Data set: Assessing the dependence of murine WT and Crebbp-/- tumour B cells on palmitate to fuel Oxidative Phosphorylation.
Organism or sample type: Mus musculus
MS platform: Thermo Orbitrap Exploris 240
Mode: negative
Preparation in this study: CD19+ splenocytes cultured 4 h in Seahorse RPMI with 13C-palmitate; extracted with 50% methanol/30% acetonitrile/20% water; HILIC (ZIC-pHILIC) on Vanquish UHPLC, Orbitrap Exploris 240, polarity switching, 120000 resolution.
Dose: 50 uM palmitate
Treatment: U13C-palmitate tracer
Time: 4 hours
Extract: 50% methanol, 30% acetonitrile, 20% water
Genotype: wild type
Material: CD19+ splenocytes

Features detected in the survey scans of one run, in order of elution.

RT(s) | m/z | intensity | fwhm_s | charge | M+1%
611 | 678.236 | 4.4e4 | 123 | - | -
611 | 476.820 | 4.3e4 | 51 | - | -
612 | 358.869 | 4.9e4 | 83 | - | -
613 | 402.011 | 3.6e4 | 35 | - | -
614 | 234.914 | 1.7e5 | 29 | - | -
614 | 98.967 | 1.2e5 | 38 | - | -
614 | 312.891 | 9.3e4 | 12 | - | -
614 | 200.986 | 9.1e4 | 68 | - | -
614 | 588.075 | 4.3e4 | 7 | - | -
614 | 456.834 | 3.6e4 | 80 | - | -
614 | 180.952 | 3.6e4 | 117 | - | -
615 | 228.921 | 7.7e4 | 10 | - | -
615 | 186.965 | 5.9e4 | 11 | - | -
615 | 348.912 | 3.3e4 | 11 | - | -
615 | 567.950 | 3.2e4 | 33 | - | -
616 | 272.883 | 3.8e5 | 4 | - | -
616 | 88.988 | 3.0e5 | 10 | - | -
616 | 74.025 | 1.6e5 | 7 | - | -
617 | 611.145 | 8.9e4 | 10 | - | -
617 | 180.981 | 8.9e4 | 28 | - | -
617 | 220.900 | 4.3e4 | 108 | - | -
617 | 617.122 | 3.8e4 | 108 | - | -
618 | 138.971 | 2.8e5 | 8 | - | -
618 | 428.016 | 1.8e5 | 133 | - | -
618 | 330.902 | 7.2e4 | 34 | - | -
619 | 166.975 | 9.6e4 | 6 | - | -
621 | 74.025 | 1.7e5 | 12 | - | -
621 | 264.942 | 1.3e5 | 7 | - | -
621 | 236.893 | 8.3e4 | 11 | - | -
621 | 525.982 | 5.6e4 | 33 | - | -
621 | 332.881 | 5.6e4 | 13 | - | -
621 | 247.057 | 4.7e4 | 7 | - | -
622 | 254.904 | 4.1e5 | 13 | - | -
622 | 270.925 | 2.6e5 | 25 | - | -
622 | 314.896 | 1.6e5 | 10 | - | -
622 | 336.878 | 1.1e5 | 10 | - | -
622 | 406.025 | 6.6e4 | 12 | - | -
622 | 175.937 | 6.5e4 | 16 | - | -
622 | 350.892 | 6.4e4 | 31 | - | -
622 | 334.870 | 4.3e4 | 8 | - | -
622 | 623.957 | 3.5e4 | 15 | - | -
622 | 454.829 | 3.3e4 | 11 | - | -
623 | 196.885 | 4.8e5 | 7 | - | -
623 | 216.919 | 2.9e5 | 11 | - | -
623 | 98.956 | 2.6e5 | 15 | - | -
623 | 196.923 | 2.2e5 | 6 | - | -
623 | 272.914 | 1.7e5 | 15 | - | -
623 | 216.909 | 1.4e5 | 8 | - | -
623 | 165.058 | 8.2e4 | 7 | - | -
623 | 238.901 | 6.2e4 | 9 | - | -
623 | 198.893 | 6.1e4 | 15 | - | -
623 | 118.942 | 5.9e4 | 10 | - | -
623 | 97.960 | 4.2e4 | 16 | - | -
624 | 308.049 | 2.5e5 | 14 | - | -
624 | 288.987 | 7.4e4 | 33 | - | -
624 | 412.860 | 4.2e4 | 12 | - | -
625 | 272.883 | 6.4e5 | 7 | - | -
625 | 195.906 | 3.9e5 | 8 | - | -
625 | 197.895 | 2.9e5 | 8 | - | -
625 | 178.884 | 1.6e5 | 8 | - | -
625 | 273.883 | 1.4e5 | 6 | - | -
625 | 275.872 | 1.1e5 | 8 | - | -
625 | 428.006 | 6.1e4 | 17 | - | -
626 | 252.915 | 2.3e5 | 20 | - | -
626 | 348.903 | 2.1e5 | 31 | 1 | 17
627 | 173.009 | 6.3e5 | 8 | - | -
627 | 175.016 | 5.0e5 | 7 | - | -
627 | 176.019 | 2.6e5 | 7 | - | -
627 | 174.013 | 2.2e5 | 8 | - | -
627 | 177.023 | 1.6e5 | 7 | - | -
627 | 130.023 | 1.1e5 | 8 | - | -
627 | 111.009 | 8.6e4 | 12 | - | -
627 | 132.029 | 7.9e4 | 7 | - | -
627 | 86.033 | 6.4e4 | 8 | - | -
627 | 178.026 | 5.5e4 | 7 | - | -
627 | 263.475 | 3.8e4 | 44 | - | -
627 | 133.033 | 3.3e4 | 7 | - | -
627 | 112.012 | 3.2e4 | 8 | - | -
628 | 131.026 | 1.1e5 | 8 | - | -
628 | 567.950 | 3.2e4 | 46 | - | -
629 | 276.895 | 7.4e4 | 116 | - | -
630 | 330.892 | 5.2e4 | 33 | - | -
630 | 426.880 | 3.3e4 | 23 | - | -
631 | 118.952 | 1.7e5 | 189 | - | -
631 | 506.992 | 3.6e4 | 60 | - | -
631 | 476.820 | 3.2e4 | 30 | - | -
632 | 272.883 | 5.0e5 | 3 | - | -
632 | 195.906 | 3.3e5 | 5 | - | -
632 | 117.929 | 2.3e5 | 5 | - | -
632 | 192.911 | 1.1e5 | 4 | - | -
634 | 640.140 | 4.1e4 | 8 | - | -
635 | 314.880 | 2.1e5 | 32 | - | -
635 | 238.910 | 1.5e5 | 130 | - | -
635 | 175.947 | 4.5e4 | 47 | - | -
636 | 505.988 | 2.7e5 | 93 | - | -
636 | 229.072 | 4.2e4 | 125 | - | -
637 | 197.895 | 2.5e5 | 5 | - | -
637 | 192.911 | 2.0e5 | 3 | - | -
637 | 350.860 | 1.7e5 | 9 | - | -
637 | 273.883 | 1.6e5 | 8 | - | -
